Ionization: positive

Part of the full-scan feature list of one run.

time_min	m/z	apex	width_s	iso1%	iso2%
15.99	519.461	1.5e2	27	-	-
15.99	527.433	1.0e2	5	-	-
15.99	666.670	9.7e1	6	-	-
15.99	443.338	8.1e1	7	-	-
15.99	556.567	7.0e1	5	-	-
15.99	291.255	6.7e1	45	-	-
15.99	790.583	6.1e1	11	-	-
16.00	584.505	1.5e2	4	-	-
16.00	453.406	1.3e2	38	-	-
16.00	485.383	1.3e2	44	-	-
16.00	503.419	1.2e2	7	-	-
16.00	448.386	9.9e1	8	-	-
16.00	482.391	9.6e1	5	-	-
16.00	680.584	5.3e1	6	-	-
16.00	730.703	4.7e1	13	-	-
16.00	683.626	4.6e1	9	-	-
16.01	424.371	1.5e2	12	-	-
16.01	658.501	1.3e2	4	-	-
16.01	623.612	1.1e2	11	-	-
16.01	712.628	9.7e1	18	-	-
16.01	500.405	7.9e1	6	-	-
16.01	663.652	7.8e1	5	-	-
16.01	460.387	7.5e1	9	-	-
16.01	352.309	6.8e1	6	-	-
16.01	716.686	6.7e1	14	-	-
16.01	653.547	6.4e1	3	-	-
16.01	282.284	5.1e1	6	-	-
16.01	339.274	3.5e1	4	-	-
16.01	715.677	3.5e1	4	-	-
16.02	501.414	1.2e2	6	-	-
16.02	621.610	1.1e2	4	-	-
16.02	439.385	1.1e2	6	-	-
16.02	425.367	1.0e2	5	-	-
16.02	182.973	9.7e1	6	-	-
16.02	434.367	8.4e1	32	-	-
16.02	486.489	6.5e1	4	-	-
16.02	354.295	6.0e1	11	-	-
16.02	313.246	5.5e1	3	-	-
16.02	644.491	5.1e1	6	-	-
16.02	716.540	5.0e1	4	-	-
